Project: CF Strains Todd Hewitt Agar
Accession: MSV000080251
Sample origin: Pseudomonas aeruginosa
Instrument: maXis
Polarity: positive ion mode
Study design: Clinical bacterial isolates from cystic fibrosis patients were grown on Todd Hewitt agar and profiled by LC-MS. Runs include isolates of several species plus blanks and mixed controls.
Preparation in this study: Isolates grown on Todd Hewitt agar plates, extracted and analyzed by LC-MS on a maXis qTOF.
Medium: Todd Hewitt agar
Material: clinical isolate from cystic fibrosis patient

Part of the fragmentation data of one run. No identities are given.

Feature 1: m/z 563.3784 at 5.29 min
mass:563.377 rel_int:100
mass:484.166 rel_int:16
mass:412.304 rel_int:15
mass:336.152 rel_int:15
mass:306.216 rel_int:13
mass:283.985 rel_int:18
mass:245.123 rel_int:15
mass:244.974 rel_int:13
mass:235.109 rel_int:12
mass:222.941 rel_int:15
mass:172.148 rel_int:13
mass:167.074 rel_int:12
mass:103.056 rel_int:15
mass:101.072 rel_int:14

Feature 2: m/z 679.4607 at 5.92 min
mass:679.460 rel_int:100
mass:613.388 rel_int:13
mass:606.456 rel_int:13
mass:579.016 rel_int:9
mass:558.658 rel_int:10
mass:474.066 rel_int:12
mass:386.894 rel_int:11
mass:373.160 rel_int:10
mass:323.090 rel_int:12
mass:271.934 rel_int:11
mass:242.008 rel_int:12
mass:235.097 rel_int:16
mass:175.139 rel_int:10
mass:151.001 rel_int:11

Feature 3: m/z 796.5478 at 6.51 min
mass:796.539 rel_int:100
mass:701.926 rel_int:19
mass:612.084 rel_int:22
mass:558.296 rel_int:20
mass:491.088 rel_int:24
mass:447.896 rel_int:21
mass:372.021 rel_int:22
mass:277.148 rel_int:20
mass:219.146 rel_int:20
mass:208.964 rel_int:24
mass:199.016 rel_int:27
mass:192.050 rel_int:21
mass:150.999 rel_int:20
mass:106.111 rel_int:25

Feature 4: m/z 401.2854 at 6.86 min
mass:401.284 rel_int:100
mass:334.044 rel_int:11
mass:331.198 rel_int:12
mass:329.190 rel_int:9
mass:327.184 rel_int:12
mass:311.182 rel_int:10
mass:284.078 rel_int:10
mass:268.966 rel_int:9
mass:189.114 rel_int:10
mass:175.023 rel_int:14
mass:149.012 rel_int:15
mass:136.930 rel_int:10
mass:131.002 rel_int:16
mass:110.058 rel_int:10

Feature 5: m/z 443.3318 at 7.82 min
mass:443.331 rel_int:100
mass:441.427 rel_int:15
mass:440.408 rel_int:17
mass:416.248 rel_int:12
mass:341.327 rel_int:13
mass:308.187 rel_int:12
mass:285.268 rel_int:12
mass:283.270 rel_int:11
mass:228.126 rel_int:12
mass:194.122 rel_int:12
mass:181.028 rel_int:11
mass:162.047 rel_int:13
mass:122.971 rel_int:11
mass:102.089 rel_int:12

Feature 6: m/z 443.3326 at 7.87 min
mass:443.331 rel_int:100
mass:355.776 rel_int:13
mass:340.311 rel_int:9
mass:314.110 rel_int:10
mass:292.900 rel_int:9
mass:255.174 rel_int:11
mass:228.983 rel_int:9
mass:216.927 rel_int:15
mass:211.865 rel_int:9
mass:176.064 rel_int:10
mass:174.138 rel_int:9
mass:163.079 rel_int:11
mass:137.098 rel_int:13
mass:109.099 rel_int:11

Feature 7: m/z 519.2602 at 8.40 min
mass:519.262 rel_int:100
mass:503.220 rel_int:6
mass:495.176 rel_int:6
mass:471.275 rel_int:7
mass:422.122 rel_int:6
mass:373.176 rel_int:8
mass:364.163 rel_int:7
mass:363.170 rel_int:12
mass:261.147 rel_int:7
mass:251.041 rel_int:7
mass:199.145 rel_int:7
mass:190.964 rel_int:6
mass:182.014 rel_int:6
mass:164.055 rel_int:6

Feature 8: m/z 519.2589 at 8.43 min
mass:519.260 rel_int:100
mass:493.981 rel_int:9
mass:477.255 rel_int:9
mass:447.290 rel_int:10
mass:389.196 rel_int:9
mass:364.167 rel_int:9
mass:363.171 rel_int:18
mass:308.112 rel_int:10
mass:307.112 rel_int:11
mass:277.069 rel_int:9
mass:251.049 rel_int:17
mass:216.104 rel_int:9
mass:193.040 rel_int:10
mass:175.913 rel_int:11

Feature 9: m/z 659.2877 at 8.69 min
mass:659.290 rel_int:100
mass:621.188 rel_int:17
mass:607.386 rel_int:28
mass:582.248 rel_int:16
mass:551.323 rel_int:51
mass:535.831 rel_int:21
mass:495.264 rel_int:43
mass:468.349 rel_int:17
mass:439.200 rel_int:19
mass:329.245 rel_int:16
mass:251.120 rel_int:18
mass:247.166 rel_int:18
mass:176.072 rel_int:20
mass:83.914 rel_int:18

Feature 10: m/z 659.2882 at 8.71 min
mass:659.290 rel_int:100
mass:645.203 rel_int:13
mass:639.317 rel_int:13
mass:619.460 rel_int:13
mass:607.390 rel_int:36
mass:551.326 rel_int:26
mass:533.799 rel_int:13
mass:525.368 rel_int:15
mass:521.448 rel_int:14
mass:505.439 rel_int:14
mass:495.267 rel_int:61
mass:439.202 rel_int:18
mass:287.905 rel_int:14
mass:105.072 rel_int:13

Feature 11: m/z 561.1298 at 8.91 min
mass:561.127 rel_int:40
mass:559.514 rel_int:12
mass:559.417 rel_int:27
mass:559.389 rel_int:18
mass:559.128 rel_int:100
mass:506.269 rel_int:12
mass:498.147 rel_int:16
mass:335.026 rel_int:14
mass:303.075 rel_int:13
mass:245.185 rel_int:13
mass:233.137 rel_int:12
mass:229.157 rel_int:18
mass:221.142 rel_int:13
mass:133.089 rel_int:14

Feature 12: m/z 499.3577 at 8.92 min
mass:499.358 rel_int:100
mass:497.464 rel_int:5
mass:479.704 rel_int:6
mass:477.100 rel_int:6
mass:447.277 rel_int:7
mass:443.342 rel_int:6
mass:433.167 rel_int:5
mass:418.352 rel_int:5
mass:395.291 rel_int:7
mass:350.259 rel_int:5
mass:256.274 rel_int:10
mass:205.872 rel_int:9
mass:181.079 rel_int:5
mass:107.962 rel_int:5

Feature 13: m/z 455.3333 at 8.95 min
mass:455.335 rel_int:100
mass:357.142 rel_int:4
mass:332.219 rel_int:4
mass:283.268 rel_int:5
mass:266.215 rel_int:4
mass:259.290 rel_int:5
mass:206.894 rel_int:6
mass:195.070 rel_int:4
mass:177.067 rel_int:5
mass:175.147 rel_int:4
mass:149.143 rel_int:4
mass:122.065 rel_int:4
mass:120.005 rel_int:5
mass:81.072 rel_int:6

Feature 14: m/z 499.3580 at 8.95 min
mass:499.357 rel_int:100
mass:360.909 rel_int:13
mass:311.228 rel_int:10
mass:298.140 rel_int:11
mass:265.094 rel_int:11
mass:227.197 rel_int:11
mass:222.113 rel_int:11
mass:212.998 rel_int:11
mass:191.769 rel_int:12
mass:163.124 rel_int:10
mass:142.945 rel_int:11
mass:107.045 rel_int:11
mass:105.069 rel_int:11
mass:95.081 rel_int:13

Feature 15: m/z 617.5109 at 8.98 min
mass:617.505 rel_int:100
mass:615.574 rel_int:38
mass:615.512 rel_int:21
mass:588.338 rel_int:17
mass:559.462 rel_int:17
mass:479.313 rel_int:17
mass:476.766 rel_int:16
mass:471.304 rel_int:20
mass:386.183 rel_int:18
mass:359.144 rel_int:16
mass:337.100 rel_int:28
mass:301.204 rel_int:16
mass:223.886 rel_int:16
mass:221.169 rel_int:20

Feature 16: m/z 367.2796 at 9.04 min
mass:365.135 rel_int:69
mass:349.300 rel_int:63
mass:333.986 rel_int:80
mass:198.912 rel_int:57
mass:185.127 rel_int:63
mass:184.889 rel_int:60
mass:184.168 rel_int:63
mass:183.187 rel_int:88
mass:179.994 rel_int:98
mass:166.924 rel_int:86
mass:159.032 rel_int:95
mass:109.099 rel_int:94
mass:81.069 rel_int:60
mass:45.990 rel_int:100

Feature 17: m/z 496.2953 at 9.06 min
mass:496.295 rel_int:100
mass:494.560 rel_int:9
mass:493.536 rel_int:7
mass:368.365 rel_int:7
mass:299.226 rel_int:9
mass:275.104 rel_int:9
mass:270.252 rel_int:8
mass:270.171 rel_int:10
mass:266.981 rel_int:8
mass:209.082 rel_int:9
mass:165.116 rel_int:10
mass:159.120 rel_int:9
mass:98.104 rel_int:9
mass:91.056 rel_int:11

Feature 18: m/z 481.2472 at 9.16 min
mass:481.247 rel_int:100
mass:479.535 rel_int:6
mass:426.196 rel_int:10
mass:425.181 rel_int:12
mass:357.146 rel_int:6
mass:341.314 rel_int:6
mass:286.836 rel_int:6
mass:285.004 rel_int:6
mass:284.816 rel_int:8
mass:275.081 rel_int:6
mass:267.134 rel_int:7
mass:235.047 rel_int:6
mass:179.081 rel_int:6
mass:144.939 rel_int:6

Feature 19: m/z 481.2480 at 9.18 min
mass:481.248 rel_int:100
mass:466.304 rel_int:8
mass:426.181 rel_int:10
mass:425.187 rel_int:16
mass:407.062 rel_int:10
mass:394.115 rel_int:12
mass:275.078 rel_int:9
mass:272.165 rel_int:8
mass:260.820 rel_int:9
mass:245.055 rel_int:8
mass:195.096 rel_int:9
mass:163.115 rel_int:9
mass:124.125 rel_int:11
mass:120.996 rel_int:9

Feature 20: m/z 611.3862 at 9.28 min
mass:611.384 rel_int:100
mass:609.370 rel_int:40
mass:609.331 rel_int:20
mass:595.466 rel_int:23
mass:411.324 rel_int:22
mass:319.226 rel_int:23
mass:261.167 rel_int:21
mass:252.985 rel_int:21
mass:252.922 rel_int:27
mass:203.129 rel_int:45
mass:177.123 rel_int:21
mass:134.082 rel_int:22
mass:133.082 rel_int:23
mass:88.047 rel_int:21

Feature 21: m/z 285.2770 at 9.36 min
mass:283.348 rel_int:36
mass:228.773 rel_int:36
mass:227.215 rel_int:46
mass:227.191 rel_int:37
mass:212.105 rel_int:46
mass:189.074 rel_int:46
mass:188.071 rel_int:31
mass:187.056 rel_int:32
mass:186.067 rel_int:54
mass:176.061 rel_int:42
mass:175.059 rel_int:100
mass:157.085 rel_int:50
mass:109.099 rel_int:47

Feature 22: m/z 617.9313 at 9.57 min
mass:615.579 rel_int:11
mass:615.447 rel_int:100
mass:547.829 rel_int:10
mass:515.316 rel_int:14
mass:385.328 rel_int:14
mass:276.150 rel_int:11
mass:243.182 rel_int:11
mass:214.259 rel_int:12
mass:210.121 rel_int:13
mass:188.104 rel_int:15
mass:177.113 rel_int:17
mass:90.063 rel_int:12
mass:89.063 rel_int:17
mass:85.098 rel_int:10

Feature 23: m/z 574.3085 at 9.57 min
mass:544.274 rel_int:13
mass:543.585 rel_int:13
mass:543.268 rel_int:19
mass:538.305 rel_int:15
mass:537.309 rel_int:100
mass:516.337 rel_int:14
mass:515.321 rel_int:13
mass:459.268 rel_int:35
mass:445.196 rel_int:13
mass:404.209 rel_int:33
mass:403.201 rel_int:56
mass:373.165 rel_int:13
mass:347.139 rel_int:14
mass:299.045 rel_int:16

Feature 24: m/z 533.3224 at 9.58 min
mass:533.327 rel_int:21
mass:531.307 rel_int:10
mass:516.328 rel_int:19
mass:515.327 rel_int:16
mass:460.267 rel_int:20
mass:459.268 rel_int:37
mass:404.206 rel_int:26
mass:403.203 rel_int:100
mass:347.138 rel_int:65
mass:335.059 rel_int:9
mass:291.076 rel_int:24
mass:282.272 rel_int:11
mass:215.044 rel_int:12
mass:197.034 rel_int:12

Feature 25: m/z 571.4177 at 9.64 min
mass:571.417 rel_int:100
mass:569.439 rel_int:10
mass:459.260 rel_int:8
mass:455.323 rel_int:7
mass:403.209 rel_int:11
mass:311.284 rel_int:8
mass:287.146 rel_int:9
mass:215.057 rel_int:8
mass:212.068 rel_int:8
mass:146.090 rel_int:7
mass:116.016 rel_int:9
mass:102.063 rel_int:9
mass:89.058 rel_int:12
mass:86.095 rel_int:7

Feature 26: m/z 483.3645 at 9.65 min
mass:483.364 rel_int:100
mass:481.330 rel_int:4
mass:481.249 rel_int:5
mass:468.731 rel_int:3
mass:399.071 rel_int:3
mass:373.395 rel_int:3
mass:337.041 rel_int:3
mass:313.302 rel_int:3
mass:225.077 rel_int:3
mass:219.988 rel_int:3
mass:176.072 rel_int:4
mass:173.085 rel_int:3
mass:132.162 rel_int:3
mass:86.095 rel_int:6

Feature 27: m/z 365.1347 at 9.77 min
mass:363.166 rel_int:76
mass:350.218 rel_int:71
mass:337.680 rel_int:71
mass:311.304 rel_int:67
mass:261.175 rel_int:74
mass:231.211 rel_int:86
mass:185.130 rel_int:65
mass:184.889 rel_int:74
mass:183.190 rel_int:82
mass:175.015 rel_int:91
mass:166.157 rel_int:85
mass:121.100 rel_int:94
mass:116.056 rel_int:100
mass:105.067 rel_int:73

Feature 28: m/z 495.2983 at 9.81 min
mass:495.299 rel_int:100
mass:493.248 rel_int:8
mass:491.400 rel_int:6
mass:437.215 rel_int:6
mass:427.226 rel_int:6
mass:343.237 rel_int:8
mass:212.998 rel_int:8
mass:182.892 rel_int:7
mass:164.797 rel_int:7
mass:162.906 rel_int:7
mass:151.148 rel_int:7
mass:139.076 rel_int:6
mass:124.119 rel_int:6
mass:107.968 rel_int:6

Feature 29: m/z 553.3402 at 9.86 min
mass:553.345 rel_int:90
mass:551.634 rel_int:43
mass:551.478 rel_int:12
mass:551.327 rel_int:51
mass:550.627 rel_int:100
mass:549.561 rel_int:11
mass:548.965 rel_int:12
mass:477.426 rel_int:13
mass:437.228 rel_int:11
mass:416.273 rel_int:12
mass:348.331 rel_int:11
mass:251.876 rel_int:11
mass:144.077 rel_int:12
mass:81.074 rel_int:11

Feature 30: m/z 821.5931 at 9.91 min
mass:821.597 rel_int:100
mass:819.388 rel_int:11
mass:787.045 rel_int:11
mass:649.435 rel_int:11
mass:561.028 rel_int:10
mass:466.839 rel_int:16
mass:445.405 rel_int:9
mass:380.244 rel_int:10
mass:351.175 rel_int:11
mass:302.211 rel_int:12
mass:261.169 rel_int:11
mass:157.083 rel_int:13
mass:134.089 rel_int:13
mass:108.090 rel_int:12

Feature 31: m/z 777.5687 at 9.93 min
mass:777.572 rel_int:100
mass:774.572 rel_int:14
mass:773.564 rel_int:16
mass:663.453 rel_int:13
mass:488.348 rel_int:10
mass:480.934 rel_int:11
mass:427.210 rel_int:10
mass:409.270 rel_int:10
mass:287.180 rel_int:10
mass:186.122 rel_int:11
mass:137.869 rel_int:10
mass:131.032 rel_int:9
mass:118.090 rel_int:10
mass:117.089 rel_int:9

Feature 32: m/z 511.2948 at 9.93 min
mass:511.294 rel_int:100
mass:506.995 rel_int:9
mass:460.223 rel_int:7
mass:372.156 rel_int:8
mass:283.255 rel_int:8
mass:256.278 rel_int:9
mass:255.227 rel_int:8
mass:210.121 rel_int:7
mass:207.021 rel_int:7
mass:195.137 rel_int:8
mass:165.070 rel_int:8
mass:163.145 rel_int:7
mass:133.085 rel_int:8
mass:113.061 rel_int:9

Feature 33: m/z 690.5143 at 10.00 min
mass:690.517 rel_int:100
mass:688.455 rel_int:20
mass:687.438 rel_int:20
mass:686.442 rel_int:32
mass:683.280 rel_int:17
mass:606.387 rel_int:19
mass:559.217 rel_int:16
mass:552.489 rel_int:18
mass:551.509 rel_int:36
mass:550.495 rel_int:22
mass:549.480 rel_int:32
mass:213.004 rel_int:17
mass:199.128 rel_int:18
mass:155.008 rel_int:18

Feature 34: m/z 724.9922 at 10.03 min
mass:724.985 rel_int:65
mass:722.493 rel_int:31
mass:686.437 rel_int:69
mass:685.436 rel_int:100
mass:261.171 rel_int:51
mass:233.174 rel_int:28
mass:229.141 rel_int:73
mass:203.128 rel_int:39
mass:201.128 rel_int:28
mass:200.120 rel_int:65
mass:145.086 rel_int:39
mass:117.092 rel_int:45
mass:115.080 rel_int:46
mass:87.044 rel_int:81

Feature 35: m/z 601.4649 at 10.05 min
mass:601.465 rel_int:100
mass:523.215 rel_int:11
mass:501.442 rel_int:9
mass:376.205 rel_int:9
mass:363.282 rel_int:9
mass:346.788 rel_int:11
mass:298.020 rel_int:10
mass:289.096 rel_int:9
mass:283.262 rel_int:8
mass:241.035 rel_int:9
mass:214.984 rel_int:8
mass:145.117 rel_int:9
mass:113.067 rel_int:9
mass:91.056 rel_int:9

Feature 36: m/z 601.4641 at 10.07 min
mass:601.463 rel_int:100
mass:599.460 rel_int:9
mass:598.868 rel_int:8
mass:565.227 rel_int:7
mass:433.044 rel_int:7
mass:431.272 rel_int:8
mass:400.992 rel_int:7
mass:395.964 rel_int:6
mass:375.209 rel_int:8
mass:184.890 rel_int:6
mass:153.092 rel_int:8
mass:115.074 rel_int:7
mass:109.967 rel_int:7
mass:105.065 rel_int:7

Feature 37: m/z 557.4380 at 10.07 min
mass:557.439 rel_int:100
mass:555.355 rel_int:6
mass:554.871 rel_int:6
mass:536.386 rel_int:6
mass:514.390 rel_int:7
mass:511.256 rel_int:8
mass:501.313 rel_int:8
mass:499.399 rel_int:8
mass:431.231 rel_int:7
mass:312.295 rel_int:10
mass:298.923 rel_int:7
mass:190.121 rel_int:7
mass:133.087 rel_int:7
mass:82.945 rel_int:7

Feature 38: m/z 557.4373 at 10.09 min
mass:557.438 rel_int:100
mass:554.435 rel_int:5
mass:521.886 rel_int:5
mass:515.326 rel_int:5
mass:459.399 rel_int:5
mass:445.245 rel_int:8
mass:374.294 rel_int:6
mass:303.248 rel_int:5
mass:282.813 rel_int:6
mass:226.951 rel_int:8
mass:198.859 rel_int:5
mass:195.095 rel_int:6
mass:190.895 rel_int:5
mass:110.058 rel_int:5

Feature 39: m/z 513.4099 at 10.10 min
mass:513.409 rel_int:100
mass:510.319 rel_int:9
mass:458.286 rel_int:17
mass:457.288 rel_int:14
mass:411.275 rel_int:7
mass:401.225 rel_int:9
mass:345.161 rel_int:8
mass:342.769 rel_int:6
mass:273.175 rel_int:6
mass:256.265 rel_int:14
mass:237.091 rel_int:6
mass:157.081 rel_int:6
mass:135.117 rel_int:6
mass:124.047 rel_int:6

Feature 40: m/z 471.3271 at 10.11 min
mass:471.326 rel_int:39
mass:469.386 rel_int:100
mass:461.191 rel_int:14
mass:355.259 rel_int:11
mass:288.025 rel_int:11
mass:286.290 rel_int:13
mass:279.157 rel_int:14
mass:268.992 rel_int:11
mass:217.120 rel_int:12
mass:212.235 rel_int:12
mass:204.972 rel_int:13
mass:191.164 rel_int:11
mass:181.076 rel_int:11
mass:153.048 rel_int:12

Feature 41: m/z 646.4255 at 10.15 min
mass:646.424 rel_int:100
mass:643.430 rel_int:22
mass:643.384 rel_int:22
mass:642.932 rel_int:31
mass:589.361 rel_int:22
mass:511.382 rel_int:21
mass:438.784 rel_int:22
mass:351.220 rel_int:22
mass:269.214 rel_int:21
mass:215.167 rel_int:21
mass:210.138 rel_int:23
mass:188.104 rel_int:21
mass:165.106 rel_int:21
mass:157.121 rel_int:43

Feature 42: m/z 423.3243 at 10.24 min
mass:423.323 rel_int:100
mass:421.236 rel_int:4
mass:407.300 rel_int:7
mass:393.283 rel_int:5
mass:338.235 rel_int:4
mass:337.267 rel_int:4
mass:324.342 rel_int:5
mass:271.862 rel_int:5
mass:191.896 rel_int:5
mass:157.085 rel_int:7
mass:156.105 rel_int:4
mass:149.136 rel_int:6
mass:121.102 rel_int:4
mass:108.067 rel_int:4

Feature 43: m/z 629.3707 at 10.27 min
mass:629.366 rel_int:100
mass:626.513 rel_int:10
mass:618.587 rel_int:9
mass:598.924 rel_int:9
mass:556.492 rel_int:10
mass:544.361 rel_int:11
mass:488.319 rel_int:11
mass:471.035 rel_int:9
mass:456.124 rel_int:10
mass:454.474 rel_int:10
mass:441.299 rel_int:10
mass:432.315 rel_int:9
mass:238.093 rel_int:10
mass:211.098 rel_int:10

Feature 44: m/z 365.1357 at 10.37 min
mass:344.104 rel_int:44
mass:324.325 rel_int:45
mass:319.357 rel_int:43
mass:302.245 rel_int:48
mass:285.309 rel_int:43
mass:284.769 rel_int:46
mass:284.292 rel_int:100
mass:276.319 rel_int:46
mass:163.071 rel_int:46
mass:161.097 rel_int:51
mass:133.000 rel_int:53
mass:123.132 rel_int:56
mass:102.091 rel_int:56
mass:95.085 rel_int:40

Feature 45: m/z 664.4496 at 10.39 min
mass:664.449 rel_int:79
mass:607.395 rel_int:100
mass:545.385 rel_int:61
mass:511.579 rel_int:70
mass:510.560 rel_int:59
mass:356.925 rel_int:58
mass:344.310 rel_int:58
mass:319.214 rel_int:61
mass:275.203 rel_int:60
mass:208.893 rel_int:58
mass:203.128 rel_int:60
mass:190.903 rel_int:60
mass:177.117 rel_int:59
mass:87.046 rel_int:62

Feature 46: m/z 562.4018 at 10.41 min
mass:560.514 rel_int:23
mass:560.478 rel_int:15
mass:560.425 rel_int:18
mass:560.378 rel_int:15
mass:559.511 rel_int:31
mass:475.291 rel_int:25
mass:419.232 rel_int:32
mass:364.170 rel_int:18
mass:363.173 rel_int:100
mass:310.310 rel_int:64
mass:307.104 rel_int:32
mass:299.303 rel_int:17
mass:282.277 rel_int:38
mass:251.043 rel_int:22

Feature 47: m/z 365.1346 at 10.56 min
mass:363.262 rel_int:63
mass:351.362 rel_int:51
mass:307.120 rel_int:73
mass:285.299 rel_int:74
mass:284.303 rel_int:97
mass:260.168 rel_int:82
mass:228.231 rel_int:64
mass:208.143 rel_int:52
mass:184.897 rel_int:100
mass:162.042 rel_int:77
mass:160.097 rel_int:70
mass:140.956 rel_int:75
mass:135.113 rel_int:55
mass:124.111 rel_int:86

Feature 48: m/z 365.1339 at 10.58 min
mass:349.319 rel_int:47
mass:338.339 rel_int:66
mass:330.313 rel_int:41
mass:305.152 rel_int:53
mass:284.293 rel_int:66
mass:255.124 rel_int:49
mass:237.052 rel_int:62
mass:187.097 rel_int:71
mass:185.187 rel_int:80
mass:184.895 rel_int:65
mass:183.185 rel_int:51
mass:162.047 rel_int:66
mass:150.092 rel_int:52
mass:90.979 rel_int:100

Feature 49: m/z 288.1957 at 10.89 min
mass:288.198 rel_int:88
mass:286.179 rel_int:30
mass:242.136 rel_int:15
mass:202.084 rel_int:26
mass:201.072 rel_int:17
mass:189.091 rel_int:16
mass:189.073 rel_int:16
mass:188.072 rel_int:50
mass:186.054 rel_int:69
mass:181.080 rel_int:18
mass:176.066 rel_int:37
mass:175.063 rel_int:100
mass:147.067 rel_int:35
mass:146.060 rel_int:66

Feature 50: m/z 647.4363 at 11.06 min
mass:647.430 rel_int:100
mass:645.489 rel_int:24
mass:644.347 rel_int:13
mass:638.733 rel_int:15
mass:637.402 rel_int:15
mass:538.211 rel_int:14
mass:477.390 rel_int:14
mass:467.268 rel_int:18
mass:387.214 rel_int:15
mass:323.175 rel_int:13
mass:158.959 rel_int:19
mass:133.091 rel_int:19
mass:117.091 rel_int:16
mass:90.973 rel_int:15

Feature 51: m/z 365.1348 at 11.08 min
mass:312.320 rel_int:100
mass:256.258 rel_int:51
mass:238.145 rel_int:29
mass:233.050 rel_int:34
mass:184.889 rel_int:29
mass:184.172 rel_int:36
mass:183.186 rel_int:39
mass:176.061 rel_int:27
mass:162.052 rel_int:28
mass:135.004 rel_int:27
mass:130.155 rel_int:74
mass:111.114 rel_int:26
mass:102.087 rel_int:32
mass:80.934 rel_int:37

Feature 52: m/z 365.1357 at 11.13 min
mass:363.210 rel_int:72
mass:322.302 rel_int:56
mass:322.167 rel_int:65
mass:305.163 rel_int:73
mass:246.873 rel_int:57
mass:230.995 rel_int:60
mass:184.188 rel_int:95
mass:184.015 rel_int:80
mass:183.186 rel_int:85
mass:182.898 rel_int:73
mass:175.037 rel_int:68
mass:161.027 rel_int:100
mass:96.083 rel_int:87
mass:80.926 rel_int:85

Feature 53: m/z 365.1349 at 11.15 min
mass:284.296 rel_int:73
mass:264.169 rel_int:85
mass:256.265 rel_int:62
mass:249.114 rel_int:59
mass:239.171 rel_int:58
mass:202.076 rel_int:54
mass:184.884 rel_int:58
mass:183.215 rel_int:57
mass:183.184 rel_int:66
mass:163.010 rel_int:80
mass:162.048 rel_int:85
mass:158.156 rel_int:59
mass:143.814 rel_int:100
mass:87.046 rel_int:61

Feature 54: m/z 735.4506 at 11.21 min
mass:735.457 rel_int:100
mass:733.553 rel_int:34
mass:733.498 rel_int:14
mass:676.343 rel_int:14
mass:644.157 rel_int:13
mass:621.261 rel_int:13
mass:581.405 rel_int:14
mass:565.406 rel_int:15
mass:477.418 rel_int:14
mass:463.290 rel_int:13
mass:413.103 rel_int:14
mass:389.248 rel_int:15
mass:176.069 rel_int:14
mass:135.103 rel_int:14

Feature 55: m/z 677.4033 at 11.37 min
mass:677.405 rel_int:100
mass:637.422 rel_int:20
mass:635.391 rel_int:20
mass:581.485 rel_int:21
mass:438.187 rel_int:19
mass:408.352 rel_int:19
mass:335.972 rel_int:20
mass:313.704 rel_int:19
mass:311.023 rel_int:19
mass:273.214 rel_int:19
mass:220.165 rel_int:22
mass:208.874 rel_int:20
mass:107.964 rel_int:21
mass:96.026 rel_int:26

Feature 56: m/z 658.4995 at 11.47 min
mass:658.505 rel_int:100
mass:546.378 rel_int:15
mass:525.333 rel_int:13
mass:455.360 rel_int:14
mass:447.365 rel_int:14
mass:439.499 rel_int:14
mass:333.205 rel_int:13
mass:291.191 rel_int:15
mass:287.158 rel_int:16
mass:235.133 rel_int:13
mass:216.923 rel_int:16
mass:213.067 rel_int:18
mass:186.889 rel_int:15
mass:175.033 rel_int:13

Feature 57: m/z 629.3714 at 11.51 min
mass:629.371 rel_int:100
mass:571.501 rel_int:12
mass:561.338 rel_int:14
mass:474.714 rel_int:12
mass:430.243 rel_int:13
mass:422.280 rel_int:12
mass:231.150 rel_int:12
mass:216.918 rel_int:13
mass:208.898 rel_int:16
mass:201.102 rel_int:14
mass:162.997 rel_int:11
mass:124.085 rel_int:14
mass:117.102 rel_int:11
mass:90.976 rel_int:14

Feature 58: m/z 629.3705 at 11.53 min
mass:629.372 rel_int:100
mass:567.317 rel_int:6
mass:564.857 rel_int:5
mass:559.347 rel_int:6
mass:550.445 rel_int:5
mass:543.360 rel_int:5
mass:337.094 rel_int:5
mass:298.032 rel_int:5
mass:294.126 rel_int:6
mass:264.236 rel_int:5
mass:252.962 rel_int:4
mass:226.870 rel_int:5
mass:199.125 rel_int:5
mass:87.046 rel_int:6

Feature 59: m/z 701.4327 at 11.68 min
mass:701.425 rel_int:100
mass:699.532 rel_int:13
mass:699.474 rel_int:40
mass:698.464 rel_int:19
mass:698.446 rel_int:21
mass:683.465 rel_int:15
mass:645.363 rel_int:14
mass:613.564 rel_int:11
mass:577.493 rel_int:12
mass:545.859 rel_int:11
mass:466.974 rel_int:11
mass:295.189 rel_int:12
mass:226.954 rel_int:21
mass:176.070 rel_int:11

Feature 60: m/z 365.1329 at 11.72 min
mass:363.352 rel_int:64
mass:358.694 rel_int:49
mass:324.323 rel_int:100
mass:305.147 rel_int:43
mass:284.299 rel_int:41
mass:213.012 rel_int:86
mass:183.182 rel_int:53
mass:166.872 rel_int:64
mass:162.997 rel_int:77
mass:162.047 rel_int:77
mass:97.100 rel_int:66
